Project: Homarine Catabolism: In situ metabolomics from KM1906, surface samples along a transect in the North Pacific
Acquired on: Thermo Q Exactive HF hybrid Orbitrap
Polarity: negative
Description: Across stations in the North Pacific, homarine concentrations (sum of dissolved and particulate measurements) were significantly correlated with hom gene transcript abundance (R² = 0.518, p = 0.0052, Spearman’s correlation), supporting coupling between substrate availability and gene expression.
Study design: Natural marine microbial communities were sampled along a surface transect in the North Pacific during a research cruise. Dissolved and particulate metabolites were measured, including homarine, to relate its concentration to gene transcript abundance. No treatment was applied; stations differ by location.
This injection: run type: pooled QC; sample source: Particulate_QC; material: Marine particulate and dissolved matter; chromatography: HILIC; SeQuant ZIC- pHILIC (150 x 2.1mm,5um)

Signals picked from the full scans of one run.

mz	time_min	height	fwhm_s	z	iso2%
121.040	20.99	3.1e5	12	-	-
172.051	20.99	9.2e4	13	-	-
146.054	20.99	8.2e4	11	-	-
180.077	20.99	7.7e4	12	-	-
132.019	20.99	7.4e4	9	-	-
199.062	20.99	6.6e4	14	-	-
203.057	20.99	5.9e4	6	-	-
124.039	20.99	5.3e4	10	-	-
111.936	20.99	5.1e4	7	-	-
193.973	21.01	6.9e4	30	-	-
93.018	21.01	5.2e4	20	-	-
325.185	21.01	5.2e4	10	-	-
123.972	21.01	4.7e4	10	-	-
186.078	21.02	2.6e5	7	-	-
90.009	21.02	2.4e5	9	-	-
193.073	21.02	1.1e5	17	-	-
227.042	21.02	1.1e5	13	-	-
119.060	21.02	9.6e4	16	-	-
183.067	21.02	8.0e4	14	-	-
141.030	21.02	7.7e4	7	-	-
165.040	21.02	6.7e4	17	-	-
180.957	21.02	6.2e4	50	-	-
176.082	21.02	5.9e4	5	-	-
93.017	21.02	5.6e4	12	-	-
66.009	21.04	3.8e5	9	-	-
119.024	21.04	2.1e5	18	-	-
187.062	21.04	2.0e5	17	-	-
133.040	21.04	1.7e5	15	-	-
116.024	21.04	1.7e5	12	-	-
94.004	21.04	1.4e5	3	-	-
201.078	21.04	1.3e5	17	-	-
89.013	21.04	1.2e5	7	-	-
191.057	21.04	1.1e5	9	-	-
174.066	21.04	1.1e5	13	-	-
110.024	21.04	9.9e4	16	-	-
98.035	21.04	8.4e4	12	-	-
217.072	21.04	7.1e4	7	-	-
104.024	21.04	6.9e4	8	-	-
192.951	21.04	6.0e4	33	-	-
135.067	21.04	5.9e4	7	-	-
205.073	21.05	8.0e4	14	-	-
136.978	21.05	6.6e4	10	-	-
162.030	21.05	5.6e4	10	-	-
100.003	21.05	5.1e4	7	-	-
149.035	21.05	4.8e4	8	-	-
94.963	21.07	1.3e5	23	-	-
168.948	21.08	6.7e4	8	-	-
124.016	21.08	4.5e4	6	-	-
155.999	21.10	1.3e5	13	-	-
87.019	21.10	5.8e4	7	-	-
164.082	21.11	7.8e4	13	-	-
115.029	21.11	7.6e4	13	-	-
212.132	21.13	1.2e5	58	-	-
92.032	21.16	5.5e4	16	-	-
227.057	21.17	1.0e5	43	-	-
85.028	21.19	8.2e4	41	-	-
241.923	21.19	5.6e4	7	-	-
61.001	21.20	2.0e5	11	-	-
107.037	21.20	5.9e4	8	-	-
212.018	21.25	1.1e5	8	-	-
172.007	21.25	6.1e4	5	-	-
124.014	21.25	5.1e4	10	-	-
206.163	21.26	5.5e4	7	-	-
216.089	21.28	1.7e5	25	-	-
63.961	21.28	4.9e4	12	-	-
174.078	21.29	9.6e4	21	-	-
204.088	21.29	9.6e4	35	-	-
227.040	21.29	8.5e4	6	-	-
117.928	21.29	6.2e4	14	-	-
226.073	21.31	6.0e4	8	-	-
149.046	21.32	3.9e5	25	-	-
162.066	21.32	3.6e5	26	-	-
90.009	21.32	2.5e5	10	-	-
172.062	21.32	2.4e5	26	-	-
94.029	21.32	2.0e5	28	-	-
108.056	21.32	1.8e5	16	-	-
137.046	21.32	1.3e5	16	-	-
112.039	21.32	1.3e5	8	-	-
191.093	21.32	1.3e5	18	-	-
225.089	21.32	1.2e5	19	-	-
232.084	21.32	9.7e4	24	-	-
129.030	21.32	9.7e4	30	-	-
203.093	21.32	9.6e4	22	-	-
177.041	21.32	9.0e4	24	-	-
165.041	21.32	8.6e4	21	-	-
162.030	21.32	8.3e4	19	-	-
219.088	21.32	8.2e4	6	-	-
132.038	21.32	5.0e4	9	-	-
129.055	21.34	7.7e4	19	-	-
94.004	21.35	2.0e5	15	-	-
104.024	21.35	1.3e5	23	-	-
168.041	21.35	9.7e4	12	-	-
147.030	21.35	9.3e4	25	-	-
149.035	21.35	8.7e4	23	-	-
211.073	21.35	6.9e4	22	-	-
156.041	21.35	6.7e4	15	-	-
243.100	21.35	6.6e4	6	-	-
117.045	21.35	6.5e4	24	-	-
157.086	21.35	5.2e4	14	-	-
138.066	21.37	3.0e5	23	-	-
183.067	21.37	1.2e5	28	-	-
115.014	21.37	8.9e4	28	-	-
137.054	21.37	6.3e4	29	-	-
155.045	21.37	5.8e4	5	-	-
167.057	21.37	5.1e4	14	-	-
86.024	21.38	4.0e5	17	-	-
82.040	21.38	3.9e5	17	-	-
97.040	21.38	2.9e5	22	-	-
111.055	21.38	2.9e5	26	-	-
111.019	21.38	2.7e5	26	-	-
69.008	21.38	2.3e5	11	-	-
113.035	21.38	2.1e5	24	-	-
210.078	21.38	1.1e5	18	-	-
117.019	21.38	1.1e5	14	-	-
212.016	21.38	1.0e5	6	-	-
162.078	21.38	1.0e5	5	-	-
112.998	21.38	7.6e4	58	-	-
164.065	21.38	7.3e4	6	-	-
87.019	21.38	5.8e4	9	-	-
141.965	21.38	5.7e4	19	-	-
155.035	21.38	5.3e4	13	-	-
107.043	21.40	3.8e5	14	-	-
99.019	21.40	2.7e5	17	-	-
198.078	21.40	2.0e5	33	-	-
135.019	21.40	9.4e4	25	-	-
195.947	21.40	8.1e4	30	-	-
126.030	21.40	8.1e4	29	-	-
230.105	21.40	7.8e4	25	-	-
189.041	21.40	7.2e4	11	-	-
153.030	21.40	7.0e4	13	-	-
271.095	21.40	4.7e4	6	-	-
186.078	21.41	3.0e5	26	-	-
76.003	21.41	1.1e5	23	-	-
227.036	21.41	1.0e5	18	-	-
92.966	21.41	6.4e4	8	-	-
128.034	21.41	5.4e4	17	-	-
115.003	21.41	5.3e4	8	-	-
98.966	21.41	4.9e4	7	-	-
95.024	21.43	4.0e5	16	-	-
152.046	21.43	2.6e5	26	-	-
161.046	21.43	2.3e5	30	-	-
176.046	21.43	1.3e5	14	-	-
179.057	21.43	1.2e5	30	-	-
158.046	21.43	1.0e5	15	-	-
72.008	21.43	9.8e4	44	-	-
159.030	21.43	9.6e4	23	-	-
76.987	21.43	9.2e4	23	-	-
135.067	21.43	9.1e4	25	-	-
100.003	21.43	8.9e4	28	-	-
229.084	21.43	7.9e4	17	-	-
146.054	21.43	7.9e4	31	-	-
116.034	21.43	7.3e4	14	-	-
220.083	21.43	7.2e4	12	-	-
185.010	21.43	6.2e4	5	-	-
199.073	21.43	6.1e4	14	-	-
110.035	21.44	4.3e5	23	-	-
180.077	21.44	8.9e4	28	-	-
176.057	21.44	7.3e4	17	-	-
135.035	21.44	6.7e4	18	-	-
111.936	21.44	5.9e4	5	-	-
218.068	21.44	5.5e4	11	-	-
169.051	21.46	9.8e4	25	-	-
162.967	21.46	7.5e4	8	-	-
255.100	21.46	6.9e4	15	-	-
164.082	21.47	1.1e5	27	-	-
228.933	21.47	7.3e4	10	-	-
263.912	21.47	6.0e4	7	-	-
133.040	21.49	2.0e5	27	-	-
199.062	21.49	1.0e5	19	-	-
156.056	21.49	1.0e5	24	-	-
158.072	21.49	9.4e4	25	-	-
203.057	21.49	8.5e4	25	-	-
147.055	21.49	7.3e4	5	-	-
215.094	21.49	6.6e4	23	-	-
71.013	21.49	6.0e4	23	-	-
185.046	21.49	5.3e4	11	-	-
72.992	21.52	1.0e5	55	-	-
200.094	21.52	8.3e4	34	-	-
176.082	21.52	8.0e4	24	-	-
79.029	21.52	7.3e4	27	-	-
146.024	21.52	5.0e4	7	-	-
84.027	21.53	8.3e4	25	-	-
174.954	21.53	6.0e4	10	-	-
67.029	21.55	1.9e5	23	-	-
151.062	21.55	1.1e5	24	-	-
142.962	21.55	8.3e4	44	-	-
168.948	21.55	4.8e4	5	-	-
123.019	21.56	1.8e5	25	-	-
80.011	21.56	5.9e4	34	-	-
112.003	21.56	5.4e4	7	-	-
212.876	21.58	1.6e5	11	-	-
155.045	21.58	6.5e4	10	-	-
141.066	21.59	6.4e4	20	-	-
115.003	21.59	6.1e4	9	-	-
164.065	21.59	5.2e4	9	-	-
264.943	21.61	6.4e4	13	-	-
76.997	21.61	6.4e4	15	-	-
220.944	21.61	6.0e4	7	-	-
159.011	21.61	5.7e4	6	-	-
225.089	21.62	9.1e4	6	-	-
115.029	21.62	8.5e4	5	-	-
214.933	21.62	8.2e4	35	-	-
217.072	21.62	6.1e4	6	-	-
93.019	21.62	5.8e4	12	-	-
195.905	21.62	5.0e4	8	-	-
101.060	21.64	2.1e5	31	-	-
212.240	21.64	8.6e4	8	-	-
100.984	21.67	2.2e5	13	-	-
156.907	21.67	5.8e4	9	-	-
192.951	21.70	5.5e4	16	-	-
116.949	21.71	6.8e4	15	-	-
168.948	21.71	5.1e4	9	-	-
227.036	21.73	8.9e4	7	-	-
212.017	21.74	1.1e5	21	-	-
156.056	21.76	9.0e4	12	-	-
76.003	21.76	7.8e4	8	-	-
136.978	21.77	6.7e4	14	-	-
134.986	21.77	4.6e4	8	-	-
176.057	21.85	5.6e4	6	-	-
227.032	21.86	9.6e4	20	-	-
166.952	21.86	7.0e4	9	-	-
212.240	21.86	6.6e4	5	-	-
